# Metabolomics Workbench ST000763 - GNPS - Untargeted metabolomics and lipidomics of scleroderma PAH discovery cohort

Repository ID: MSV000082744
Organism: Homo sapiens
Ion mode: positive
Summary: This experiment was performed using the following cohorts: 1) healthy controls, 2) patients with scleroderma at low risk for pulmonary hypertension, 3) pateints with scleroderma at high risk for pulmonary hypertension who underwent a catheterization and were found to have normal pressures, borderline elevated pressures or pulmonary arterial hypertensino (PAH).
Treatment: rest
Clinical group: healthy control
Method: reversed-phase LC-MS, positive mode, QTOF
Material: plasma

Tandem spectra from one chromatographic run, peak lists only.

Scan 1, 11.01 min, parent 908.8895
peakList = [
    (577.5173, 3),
    (578.5208, 12),
    (579.5316, 33),
    (580.5393, 2),
    (581.5443, 2),
    (605.5500, 21),
    (606.5543, 70),
    (607.5598, 100),
    (608.5696, 43),
    (609.5724, 48),
    (633.5815, 3),
    (634.5854, 14),
    (635.5936, 32),
    (891.8281, 3)
]

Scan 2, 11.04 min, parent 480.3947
peakList = [
    (88.1121, 96),
    (89.1159, 37),
    (90.1198, 4),
    (339.2868, 2),
    (480.3948, 100)
]

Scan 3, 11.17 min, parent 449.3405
peakList = [
    (59.0636, 57),
    (102.1304, 6),
    (149.0192, 2),
    (279.1391, 3),
    (345.2271, 2),
    (362.2187, 2),
    (366.1701, 5),
    (366.2003, 10),
    (366.2201, 2),
    (366.2592, 4),
    (389.2263, 3),
    (414.2985, 4),
    (431.2925, 2),
    (449.3344, 100)
]

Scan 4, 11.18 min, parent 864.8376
peakList = [
    (563.5374, 14),
    (565.5535, 65),
    (577.5168, 19),
    (579.5308, 4),
    (591.5677, 87),
    (593.5836, 7),
    (619.5954, 2),
    (847.8083, 16),
    (864.8264, 100)
]

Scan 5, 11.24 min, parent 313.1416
peakList = [
    (65.0376, 2),
    (65.0439, 4),
    (88.1102, 4),
    (91.0555, 64),
    (105.0265, 3),
    (105.0356, 2),
    (121.0291, 3),
    (149.0234, 100),
    (205.0848, 25),
    (212.1399, 2),
    (235.9941, 4),
    (239.0647, 11),
    (269.0432, 6),
    (313.1451, 39)
]

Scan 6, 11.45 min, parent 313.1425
peakList = [
    (88.1118, 3),
    (91.0550, 67),
    (102.1279, 2),
    (105.0301, 10),
    (121.0292, 4),
    (127.0881, 2),
    (149.0231, 100),
    (187.0353, 5),
    (205.0863, 29),
    (239.0710, 5),
    (269.0337, 17),
    (271.1341, 2),
    (313.1465, 50)
]

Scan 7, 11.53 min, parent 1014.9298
peakList = [
    (575.5014, 1),
    (601.5178, 7),
    (603.5358, 7),
    (629.5513, 3),
    (631.5698, 1),
    (687.6284, 1),
    (689.6412, 1),
    (713.6445, 3),
    (715.6587, 17),
    (717.6737, 12),
    (741.6693, 2),
    (743.6944, 1),
    (997.9122, 2),
    (1014.9399, 100)
]

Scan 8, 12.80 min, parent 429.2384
peakList = [
    (88.1138, 7),
    (89.1164, 2),
    (102.1284, 7),
    (103.1314, 3),
    (165.0902, 5),
    (309.1679, 1),
    (324.9846, 1),
    (342.2013, 2),
    (368.9197, 1),
    (368.9497, 2),
    (368.9972, 1),
    (371.1623, 2),
    (383.3403, 1),
    (429.2404, 100)
]

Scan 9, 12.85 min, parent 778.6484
peakList = [
    (116.1434, 4),
    (193.0163, 3),
    (221.0482, 17),
    (237.0421, 3),
    (461.2918, 6),
    (473.3285, 26),
    (489.3242, 3),
    (713.5711, 3),
    (725.6116, 10),
    (731.5854, 2),
    (743.6199, 88),
    (760.6544, 2),
    (761.6323, 9),
    (778.6584, 100)
]

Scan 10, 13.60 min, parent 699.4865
peakList = [
    (120.9661, 1),
    (429.2345, 1),
    (579.5331, 19),
    (595.1729, 1),
    (601.5154, 26),
    (639.1609, 5),
    (699.4929, 100)
]

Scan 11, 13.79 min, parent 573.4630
peakList = [
    (59.0635, 17),
    (88.1156, 1),
    (182.1655, 1),
    (415.2593, 1),
    (415.2809, 1),
    (513.1647, 1),
    (513.1931, 4),
    (513.2277, 1),
    (538.3377, 1),
    (538.4867, 1),
    (573.4627, 100)
]

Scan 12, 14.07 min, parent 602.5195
peakList = [
    (88.1133, 41),
    (416.2498, 1),
    (555.2705, 1),
    (602.5155, 100)
]

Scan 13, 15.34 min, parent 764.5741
peakList = [
    (88.1141, 1),
    (102.1285, 11),
    (413.2685, 1),
    (579.5349, 16),
    (616.1831, 1),
    (617.1771, 7),
    (663.4523, 1),
    (729.6198, 1),
    (762.1235, 1),
    (764.5730, 100)
]

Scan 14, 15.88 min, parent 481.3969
peakList = [
    (88.1132, 61),
    (89.1164, 32),
    (90.1196, 5),
    (102.1279, 4),
    (257.0012, 6),
    (377.2275, 5),
    (394.2397, 2),
    (394.2622, 2),
    (394.2852, 2),
    (413.2664, 33),
    (421.1818, 2),
    (421.2296, 3),
    (464.1231, 2),
    (481.3980, 100)
]

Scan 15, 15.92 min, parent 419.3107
peakList = [
    (71.0876, 10),
    (85.1027, 8),
    (88.1138, 16),
    (89.1177, 6),
    (127.1488, 10),
    (149.0226, 81),
    (275.1649, 16),
    (293.1713, 8),
    (336.1664, 10),
    (336.1940, 7),
    (340.9427, 7),
    (358.9543, 19),
    (359.0430, 6),
    (419.3148, 100)
]

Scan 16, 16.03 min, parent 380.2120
peakList = [
    (60.0841, 3),
    (88.1136, 16),
    (102.1284, 100),
    (143.1557, 3),
    (201.0463, 7),
    (259.9413, 9),
    (279.0931, 54),
    (279.1817, 3),
    (297.1534, 6),
    (297.1982, 9),
    (301.8720, 5),
    (319.8802, 6),
    (363.3073, 5),
    (380.2155, 95)
]

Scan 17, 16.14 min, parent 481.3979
peakList = [
    (88.1132, 67),
    (89.1161, 27),
    (90.1198, 5),
    (102.1268, 2),
    (257.0017, 3),
    (377.1374, 1),
    (394.2315, 12),
    (394.2450, 2),
    (413.2664, 40),
    (421.2431, 2),
    (481.3983, 100)
]

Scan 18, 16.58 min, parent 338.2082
peakList = [
    (84.0823, 11),
    (88.1135, 24),
    (102.1289, 6),
    (158.0123, 5),
    (195.0777, 6),
    (212.1373, 4),
    (237.1612, 4),
    (254.1520, 4),
    (254.1875, 9),
    (255.1385, 16),
    (277.9552, 10),
    (296.1975, 13),
    (321.2046, 4),
    (338.2088, 100)
]

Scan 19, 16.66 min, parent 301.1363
peakList = [
    (88.1127, 6),
    (127.0871, 3),
    (180.9778, 100),
    (188.9966, 2),
    (214.1555, 14),
    (222.9071, 7),
    (240.9166, 6),
    (240.9958, 3),
    (241.0356, 17),
    (284.1770, 6)
]

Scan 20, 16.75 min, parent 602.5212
peakList = [
    (88.1133, 49),
    (417.2553, 2),
    (525.2258, 1),
    (602.5162, 100)
]

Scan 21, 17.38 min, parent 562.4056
peakList = [
    (88.1136, 27),
    (102.1265, 2),
    (232.9687, 2),
    (377.2289, 2),
    (413.2648, 2),
    (419.2550, 2),
    (477.2213, 2),
    (502.1332, 6),
    (502.8939, 2),
    (503.2390, 2),
    (517.4722, 2),
    (518.2768, 2),
    (527.9157, 2),
    (562.3999, 100)
]

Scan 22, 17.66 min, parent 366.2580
peakList = [
    (88.1127, 68),
    (201.0456, 10),
    (223.1068, 4),
    (279.0934, 100),
    (282.1803, 2),
    (324.1938, 2),
    (331.2516, 2),
    (366.2616, 22)
]

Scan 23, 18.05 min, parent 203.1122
peakList = [
    (82.9995, 84),
    (84.0012, 3),
    (101.0094, 78),
    (101.9777, 4),
    (102.9535, 4),
    (102.9714, 3),
    (111.0056, 19),
    (128.9572, 3),
    (143.0193, 11),
    (143.0555, 100),
    (161.9696, 10),
    (162.0073, 4),
    (173.1084, 5),
    (203.1150, 9)
]

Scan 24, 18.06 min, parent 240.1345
peakList = [
    (84.0843, 5),
    (85.0413, 22),
    (127.0870, 61),
    (138.0699, 3),
    (139.1196, 4),
    (164.0771, 3),
    (179.9884, 3),
    (180.9760, 14),
    (195.1205, 3),
    (198.1175, 3),
    (198.1301, 5),
    (198.8983, 5),
    (223.1153, 8),
    (240.1340, 100)
]

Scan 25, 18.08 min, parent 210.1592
peakList = [
    (59.0530, 8),
    (81.0509, 4),
    (108.0525, 4),
    (109.0433, 12),
    (126.0674, 56),
    (140.1189, 4),
    (168.0723, 9),
    (168.1086, 16),
    (168.1188, 16),
    (175.0963, 13),
    (192.1077, 10),
    (193.1378, 5),
    (193.1472, 10),
    (210.1586, 100)
]

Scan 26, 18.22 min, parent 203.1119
peakList = [
    (82.9997, 100),
    (101.0093, 70),
    (111.0025, 3),
    (125.0222, 3),
    (128.9533, 6),
    (143.0195, 29),
    (143.0557, 81),
    (161.0697, 8),
    (161.0918, 2),
    (162.0007, 8),
    (173.1048, 2),
    (186.1131, 6),
    (203.1131, 27)
]

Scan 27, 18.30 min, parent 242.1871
peakList = [
    (88.1117, 14),
    (98.9772, 27),
    (127.0891, 18),
    (140.0004, 28),
    (140.0151, 15),
    (141.0091, 19),
    (141.0427, 14),
    (141.0617, 23),
    (157.0977, 16),
    (159.1485, 75),
    (181.9785, 30),
    (200.1422, 13),
    (201.0631, 15),
    (242.1895, 100)
]

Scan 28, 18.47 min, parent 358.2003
peakList = [
    (88.1127, 2),
    (152.0613, 3),
    (165.0684, 2),
    (229.0432, 4),
    (247.0526, 2),
    (256.9640, 41),
    (265.0580, 3),
    (297.9921, 2),
    (313.1410, 4),
    (341.0930, 100),
    (358.1990, 12)
]

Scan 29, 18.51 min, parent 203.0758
peakList = [
    (82.9989, 90),
    (101.0089, 68),
    (101.9511, 6),
    (111.0065, 4),
    (119.0208, 4),
    (128.9516, 4),
    (142.9727, 6),
    (143.0186, 19),
    (143.0543, 100),
    (161.0924, 4),
    (161.9688, 4),
    (173.1039, 6),
    (186.1186, 13),
    (203.0759, 14)
]
